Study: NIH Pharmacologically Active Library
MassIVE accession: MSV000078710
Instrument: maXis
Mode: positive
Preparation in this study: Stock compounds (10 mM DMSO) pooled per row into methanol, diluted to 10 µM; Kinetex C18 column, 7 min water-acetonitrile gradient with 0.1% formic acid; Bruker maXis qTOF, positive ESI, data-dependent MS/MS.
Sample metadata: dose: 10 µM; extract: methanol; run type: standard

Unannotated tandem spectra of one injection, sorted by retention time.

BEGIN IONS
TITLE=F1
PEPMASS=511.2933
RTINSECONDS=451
115.0243 44
122.0790 22
123.1170 20
128.0618 20
133.0307 20
143.0156 80
230.1534 23
275.1147 51
325.3841 24
379.4434 21
383.2446 20
402.0358 22
421.2809 23
511.2948 100
END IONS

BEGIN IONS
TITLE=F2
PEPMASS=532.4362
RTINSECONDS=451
61.0399 31
115.0215 34
122.1098 31
139.0379 28
143.0151 100
144.0234 56
159.0037 27
162.9379 29
207.0957 30
220.9687 29
271.2420 29
334.8039 35
493.3463 30
530.3665 40
END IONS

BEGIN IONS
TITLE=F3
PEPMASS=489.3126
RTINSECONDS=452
167.1003 25
215.0094 23
235.2366 23
265.0591 100
266.0645 38
303.2903 26
321.1210 53
322.1229 25
338.0054 25
363.1715 26
377.1851 77
378.1862 36
415.4228 22
487.3939 25
END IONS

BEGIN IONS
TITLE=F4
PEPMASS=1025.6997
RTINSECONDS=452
115.0706 4
133.0902 4
271.2879 5
275.1210 4
293.2023 4
294.9327 4
340.0136 5
481.2874 4
511.2922 24
512.2901 13
537.3933 100
538.3926 38
539.3935 16
540.4117 4
END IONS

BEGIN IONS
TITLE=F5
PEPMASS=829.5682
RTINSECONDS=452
265.9999 19
460.2791 25
537.3711 22
552.2162 27
627.0315 20
713.0941 19
715.4365 27
716.4352 27
728.5638 20
754.4982 28
755.4969 100
756.5146 61
773.4991 26
829.5714 41
END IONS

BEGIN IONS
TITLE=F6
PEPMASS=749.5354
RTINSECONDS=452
138.0878 12
260.2050 12
387.2175 11
414.3322 13
545.8504 12
631.4316 11
693.3416 22
694.3339 13
695.3483 17
709.3804 100
710.3791 38
711.3804 34
712.3813 17
749.5395 18
END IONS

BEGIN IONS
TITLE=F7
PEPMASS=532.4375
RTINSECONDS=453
89.0108 33
95.0514 41
105.0360 34
107.9650 36
115.0210 54
122.0964 38
125.1347 37
143.0157 100
202.9744 38
211.1595 33
251.0411 61
290.1664 33
307.1079 46
363.1699 55
END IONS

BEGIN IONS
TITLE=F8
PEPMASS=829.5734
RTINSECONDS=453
243.1346 19
261.1462 17
356.2705 17
427.1506 18
537.3895 21
589.3915 16
716.4348 23
717.4092 15
718.4562 21
754.4805 17
755.4975 100
756.4983 53
758.5033 24
829.5698 44
END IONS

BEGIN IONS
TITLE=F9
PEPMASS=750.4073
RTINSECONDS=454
179.1075 12
332.1284 12
387.2092 15
489.1961 12
631.4373 14
646.7907 18
655.2971 16
693.3475 26
695.3383 17
696.3215 17
709.3746 100
710.3776 48
711.3803 67
712.3844 30
END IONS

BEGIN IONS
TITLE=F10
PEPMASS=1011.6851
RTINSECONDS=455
204.9130 3
369.2155 4
406.7825 3
479.2615 4
495.2540 12
496.2435 4
499.2803 5
500.4283 4
519.2644 6
537.3912 100
537.8118 4
538.3976 41
539.3901 9
540.3962 4
END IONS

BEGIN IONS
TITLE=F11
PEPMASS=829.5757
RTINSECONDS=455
243.9391 19
355.2420 21
562.3835 22
700.4315 19
715.4152 19
716.4362 40
739.4305 21
745.4701 25
754.4923 41
755.4963 62
756.5045 100
811.5705 28
817.5332 22
827.4837 37
END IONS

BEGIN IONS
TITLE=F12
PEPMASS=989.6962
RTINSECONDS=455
143.0171 10
161.0224 5
307.1096 14
308.1040 5
363.1698 42
364.1686 9
419.2261 18
420.2333 8
475.2970 6
479.2676 43
480.2703 9
519.2581 12
537.3920 100
538.3981 23
END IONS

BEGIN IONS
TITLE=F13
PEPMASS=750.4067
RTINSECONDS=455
295.1239 9
402.9379 10
521.0781 9
537.3868 12
597.2554 8
631.4182 11
632.4201 8
653.3294 9
693.3472 18
694.3395 21
709.3775 100
710.3792 67
711.3765 40
712.3798 23
END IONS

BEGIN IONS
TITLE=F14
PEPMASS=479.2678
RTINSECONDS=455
149.1279 5
158.8857 3
179.0916 3
251.0456 19
252.0476 13
253.0519 8
297.7010 3
307.1022 4
308.1101 4
352.0570 4
364.1644 7
365.1781 4
438.7924 3
479.2670 100
END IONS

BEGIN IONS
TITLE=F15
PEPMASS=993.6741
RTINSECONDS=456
251.0512 5
307.1044 8
363.1710 11
364.1692 4
420.2484 5
479.2643 47
480.2660 12
483.3380 5
519.2646 31
520.2618 8
537.3927 100
537.4650 6
538.3939 36
539.3923 5
END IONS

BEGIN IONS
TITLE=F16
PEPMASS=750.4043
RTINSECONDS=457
149.0210 10
233.2290 8
360.3245 9
489.1766 8
497.2693 11
521.2081 10
693.3503 29
695.3348 15
703.3265 8
709.3787 100
710.3854 38
711.3800 75
712.3818 18
713.3766 8
END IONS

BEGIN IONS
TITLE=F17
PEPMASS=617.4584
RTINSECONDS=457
161.1045 40
168.9376 34
170.9369 30
222.9443 49
240.9576 66
242.9531 44
332.0887 23
402.9740 26
409.1414 62
497.2776 30
577.3313 67
579.3276 35
615.7357 24
617.4506 100
END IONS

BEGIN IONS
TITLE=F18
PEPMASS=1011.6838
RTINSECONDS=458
179.1049 6
226.9508 7
354.2038 5
362.9286 6
441.2169 15
495.2593 6
496.6777 7
497.2813 8
500.3840 6
519.2631 21
520.2762 8
537.3939 100
538.3986 32
539.3945 8
END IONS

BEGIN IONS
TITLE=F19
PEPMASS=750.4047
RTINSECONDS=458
133.0902 14
235.0504 9
240.9611 12
315.0581 12
333.0624 10
447.1454 14
487.1893 12
519.2567 13
693.3495 25
695.3528 15
709.3798 100
710.3824 63
711.3754 53
712.3868 23
END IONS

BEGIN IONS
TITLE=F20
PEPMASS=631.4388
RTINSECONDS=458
118.0856 16
202.9321 14
206.1573 15
283.0404 14
291.2425 16
338.1151 14
338.7559 15
361.4363 15
438.8343 16
498.2939 14
519.2810 14
605.3870 18
628.9418 16
631.4370 100
END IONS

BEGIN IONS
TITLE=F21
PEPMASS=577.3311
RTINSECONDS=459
131.0704 30
170.9359 35
186.9503 27
215.1378 28
239.1725 28
240.9599 100
409.1296 31
411.1354 33
432.3127 30
519.3036 28
535.4009 31
574.4346 50
574.4987 28
575.4391 39
END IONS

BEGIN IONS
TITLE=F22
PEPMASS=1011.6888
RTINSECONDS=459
157.1169 10
328.6702 11
441.2113 14
445.4047 10
488.3474 12
495.2625 19
497.2739 12
537.3943 100
538.3917 62
539.3878 23
539.4891 14
637.3655 13
681.1711 11
728.4940 12
END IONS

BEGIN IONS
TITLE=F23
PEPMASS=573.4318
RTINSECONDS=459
91.0524 24
98.0594 20
115.1347 21
127.1108 24
240.9612 27
354.0879 19
409.1452 24
519.2553 28
529.3483 19
570.4684 25
571.3677 19
571.5162 35
571.7018 21
573.4341 100
END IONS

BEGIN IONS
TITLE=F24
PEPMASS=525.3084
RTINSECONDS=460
121.1002 18
129.0096 27
137.1085 25
229.1568 50
270.7899 18
275.1154 80
284.1432 20
324.2435 26
369.2618 19
462.3610 29
484.3576 23
504.3681 20
523.4212 22
525.3070 100
END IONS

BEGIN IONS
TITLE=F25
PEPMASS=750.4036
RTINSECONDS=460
211.7734 7
226.9617 9
631.4169 8
653.3173 12
654.3055 7
655.2958 9
693.3364 16
694.3513 18
709.3742 100
710.3793 57
711.3759 47
712.3903 20
713.3973 9
730.4509 7
END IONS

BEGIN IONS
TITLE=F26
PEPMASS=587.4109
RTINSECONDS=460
114.0906 10
143.0206 11
156.0411 9
219.1795 13
317.2641 9
357.2109 9
446.3966 11
471.2452 10
497.2993 10
520.2712 11
577.6374 11
585.3983 13
585.4940 16
587.4102 100
END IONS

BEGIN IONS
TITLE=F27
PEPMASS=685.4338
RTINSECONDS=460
144.0770 23
163.0726 19
166.0804 17
213.1427 18
251.0533 20
318.1048 19
359.0229 21
519.2595 23
519.3220 21
553.3254 18
619.1917 19
669.4512 18
683.4473 18
685.4434 100
END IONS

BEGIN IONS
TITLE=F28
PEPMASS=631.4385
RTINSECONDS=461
130.1651 86
148.0580 70
158.9560 78
223.0655 100
226.0361 65
235.0504 75
299.0522 68
301.0623 70
339.2068 78
342.9929 65
519.2580 100
551.3187 76
592.3195 83
592.4648 86
END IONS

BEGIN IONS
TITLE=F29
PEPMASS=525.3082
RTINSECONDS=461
122.1002 21
123.0773 18
129.9903 18
173.1357 23
208.9818 17
229.1528 68
271.2420 18
275.1183 82
283.2581 34
318.1474 23
485.3481 17
518.3608 17
522.2197 19
525.3109 100
END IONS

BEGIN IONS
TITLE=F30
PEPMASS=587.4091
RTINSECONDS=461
150.0872 21
162.9405 21
173.0860 21
227.1896 23
351.8667 23
358.3817 21
376.2362 33
476.4051 25
515.8488 27
519.2672 76
520.2690 44
585.3164 24
585.5021 35
587.4083 100
END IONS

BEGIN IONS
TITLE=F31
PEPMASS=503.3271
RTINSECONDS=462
95.0903 40
175.9995 45
223.1457 41
235.0506 100
247.0610 45
291.1093 52
295.2610 51
302.8503 46
385.2227 41
408.8287 44
465.3745 42
500.3816 52
501.3108 59
501.4058 63
END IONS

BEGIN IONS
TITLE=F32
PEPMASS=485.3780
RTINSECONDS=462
133.0650 14
224.1429 15
231.0700 14
267.2219 13
278.1263 15
279.2460 14
284.0794 14
318.2752 17
353.3243 15
354.2228 13
425.3555 14
483.2806 16
483.3713 32
485.3796 100
END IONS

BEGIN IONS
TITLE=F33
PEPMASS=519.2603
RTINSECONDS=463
143.0135 13
161.0683 12
172.1054 14
241.1651 13
307.1136 14
313.1086 13
335.3358 12
377.1904 13
435.1812 14
474.3959 14
501.3153 12
504.2474 13
516.3835 12
519.2634 100
END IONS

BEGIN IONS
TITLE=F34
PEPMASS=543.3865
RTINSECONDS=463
93.0729 16
122.0966 12
135.0005 14
251.0596 10
277.8044 10
448.6914 14
494.4405 10
499.3697 10
538.1078 10
540.2325 13
540.3862 13
541.0714 10
541.3500 13
543.3865 100
END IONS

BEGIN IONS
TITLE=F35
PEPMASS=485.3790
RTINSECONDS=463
155.1473 18
157.1070 22
161.1239 18
165.1630 18
169.1002 23
224.1518 25
293.1512 18
339.1187 18
343.2252 18
357.2296 17
396.4088 19
431.0515 21
482.7994 21
485.3740 100
END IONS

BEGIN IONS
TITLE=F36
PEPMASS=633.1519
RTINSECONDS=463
220.1707 23
226.0581 22
281.0502 31
282.0735 28
285.0161 22
285.0417 25
292.1876 24
302.0611 23
357.0641 23
397.2890 24
591.4913 27
592.4583 25
631.4296 74
633.1489 100
END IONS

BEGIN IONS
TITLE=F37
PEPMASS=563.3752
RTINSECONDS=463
101.0621 39
122.0977 37
142.0796 36
165.0611 54
185.1051 38
226.9586 45
245.2249 50
287.0999 42
356.9776 44
380.3163 37
389.2176 52
501.8279 42
518.8865 44
561.3646 100
END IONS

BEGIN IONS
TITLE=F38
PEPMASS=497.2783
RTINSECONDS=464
85.0891 20
152.1594 20
161.1314 22
199.1280 18
240.1337 25
271.1468 20
296.7949 23
365.2565 20
373.1768 19
441.2233 34
442.2930 20
443.2270 20
480.4665 19
497.2784 100
END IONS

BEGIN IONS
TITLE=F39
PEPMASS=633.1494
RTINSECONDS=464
194.9290 10
221.0840 9
223.0697 10
224.0682 10
227.0424 14
286.0148 10
310.0518 11
355.0747 10
363.0385 10
405.8438 11
465.8638 13
567.2936 10
631.3923 22
633.1499 100
END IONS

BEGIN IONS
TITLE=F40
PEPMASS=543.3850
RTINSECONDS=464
131.0817 19
184.8857 28
189.1535 20
206.1600 20
208.1366 23
221.1550 21
252.8779 20
292.8784 19
305.2308 25
395.3669 23
540.3810 33
541.3384 22
541.4326 26
543.3810 100
END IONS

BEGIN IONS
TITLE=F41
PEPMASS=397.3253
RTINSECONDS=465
105.9048 21
176.0680 25
177.1577 23
198.1294 23
199.1505 20
212.1064 23
219.1115 25
252.1423 19
306.2052 22
326.2533 28
356.2219 19
382.2008 18
394.4098 18
397.3302 100
END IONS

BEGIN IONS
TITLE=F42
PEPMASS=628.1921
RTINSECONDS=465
159.0809 45
207.0301 41
223.0634 100
225.0397 54
265.0188 58
266.9992 86
268.9925 40
281.0487 74
281.1848 36
283.0569 33
285.0085 88
299.0553 88
305.0153 38
355.0691 87
END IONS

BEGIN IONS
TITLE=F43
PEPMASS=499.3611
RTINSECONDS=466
95.0844 27
123.1102 24
137.0035 26
218.1314 28
324.1068 24
367.2637 24
370.2526 29
427.2658 26
441.2060 36
495.2989 25
497.2890 34
497.3353 25
497.3727 30
499.3564 100
END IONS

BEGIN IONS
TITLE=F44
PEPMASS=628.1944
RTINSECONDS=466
147.0590 26
207.0314 32
208.0417 34
219.1055 25
223.0663 37
225.0441 86
233.9498 30
266.9973 48
268.0047 37
281.0487 61
285.0099 42
299.0617 59
355.0684 100
356.0702 34
END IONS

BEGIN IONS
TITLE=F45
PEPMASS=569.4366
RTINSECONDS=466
94.0141 45
105.0718 39
157.1018 56
172.1156 38
224.1396 40
274.8099 41
363.2591 39
388.1380 48
475.2193 46
527.4277 48
542.5161 42
566.7009 55
567.3532 100
567.4745 41
END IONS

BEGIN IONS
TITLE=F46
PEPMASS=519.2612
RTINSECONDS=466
106.0011 33
117.0948 30
123.1080 30
129.9901 31
145.0125 30
179.8060 29
285.1166 29
327.1237 35
355.2457 30
388.2125 31
414.6640 35
476.3698 42
517.3687 49
519.2626 100
END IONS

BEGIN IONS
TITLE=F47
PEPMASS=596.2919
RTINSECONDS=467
101.0540 3
140.0120 5
160.1098 3
161.1365 3
283.2479 3
352.8529 4
435.4426 3
450.9706 3
469.0224 3
483.8055 3
497.2790 5
498.2707 7
530.6539 3
596.2914 100
END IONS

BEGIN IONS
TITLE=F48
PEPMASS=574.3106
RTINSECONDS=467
116.0157 62
147.1196 50
242.9859 31
305.0777 47
347.1710 40
361.1326 28
365.2204 27
445.1910 100
458.3764 26
530.3206 31
531.3455 48
537.3071 92
543.2664 65
545.2505 27
END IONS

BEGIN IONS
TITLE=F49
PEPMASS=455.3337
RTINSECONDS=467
58.9189 26
115.0578 25
125.0925 23
151.1447 24
163.1437 42
177.9667 34
191.0196 27
226.1257 24
281.2751 23
345.1635 22
352.1466 22
404.0335 24
409.7707 23
455.3313 100
END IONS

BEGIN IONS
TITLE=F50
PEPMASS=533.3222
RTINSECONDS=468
128.9078 31
148.1258 31
165.1633 28
197.0299 42
291.0793 49
292.0767 31
324.6914 27
347.1343 40
403.1988 100
403.4576 28
404.2100 41
459.2642 29
491.8546 28
533.3168 91
END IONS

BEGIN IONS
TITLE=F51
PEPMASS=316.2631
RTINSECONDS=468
107.0447 9
154.0212 16
155.0109 9
174.0902 13
226.2514 9
230.1493 11
243.1627 12
260.0567 15
284.0591 9
286.2241 12
300.2334 29
301.2378 26
303.2001 8
316.2615 100
END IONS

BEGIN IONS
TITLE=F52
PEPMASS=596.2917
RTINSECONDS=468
133.0626 13
196.0980 12
203.0682 11
219.1116 15
282.1370 11
327.7003 13
441.1973 12
483.3767 11
497.2710 18
537.2400 11
549.4507 11
582.3874 11
593.0460 16
596.2896 100
END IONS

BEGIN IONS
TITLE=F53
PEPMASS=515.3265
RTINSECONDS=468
107.0839 18
149.1315 19
179.0314 22
197.0377 41
251.0514 19
253.1028 18
272.1179 20
291.0773 100
347.1383 71
348.1452 19
348.2619 22
364.7890 18
403.1982 82
404.2064 34
END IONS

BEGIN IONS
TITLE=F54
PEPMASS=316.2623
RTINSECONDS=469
69.0776 13
107.0472 18
135.0827 15
144.0603 13
154.0136 18
174.0970 22
194.0943 13
197.0832 13
214.0415 19
230.1511 20
262.0547 17
286.2152 20
301.2318 26
316.2648 100
END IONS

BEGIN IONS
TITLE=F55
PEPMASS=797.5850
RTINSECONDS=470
155.9664 28
158.9660 31
220.1840 45
221.1876 22
227.1745 25
268.2802 22
330.1150 31
382.9717 23
550.6223 25
710.1152 22
779.0602 22
795.0517 24
795.5403 22
797.5786 100
END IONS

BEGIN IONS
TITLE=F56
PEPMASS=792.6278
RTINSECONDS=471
71.0971 20
117.0927 25
184.8857 18
203.1421 21
219.1721 100
220.1775 28
221.1728 37
269.3146 19
307.2059 20
322.9650 19
324.0067 23
459.4167 19
523.3161 19
569.4312 30
END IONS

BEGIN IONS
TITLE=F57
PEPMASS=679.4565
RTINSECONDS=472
142.9373 19
276.2011 19
293.1342 19
383.1516 33
440.2113 20
455.7172 20
495.2525 27
511.2540 21
607.3818 22
624.4000 21
676.7940 21
677.4401 22
677.4763 21
679.4556 100
END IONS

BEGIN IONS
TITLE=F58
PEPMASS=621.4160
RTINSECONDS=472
224.9488 21
226.0869 21
240.9623 34
357.1544 26
386.1256 20
409.1546 26
418.2795 21
427.8508 23
497.2548 21
577.3120 21
618.3697 24
618.7410 21
619.4561 22
621.4083 100
END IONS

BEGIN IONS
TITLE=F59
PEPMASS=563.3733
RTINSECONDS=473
209.1545 27
235.0596 24
240.9828 22
247.1330 23
302.1338 23
333.2725 22
341.1927 26
369.2145 44
408.7683 25
468.2816 23
560.3751 25
560.4458 28
561.3975 30
563.3708 100
END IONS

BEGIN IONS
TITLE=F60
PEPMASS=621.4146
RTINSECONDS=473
131.0818 27
154.0979 23
166.1138 23
177.1287 23
233.1775 22
315.1016 23
331.1683 24
340.3610 25
579.4644 23
581.3745 23
618.4453 23
619.3101 34
619.3512 28
621.4174 100
END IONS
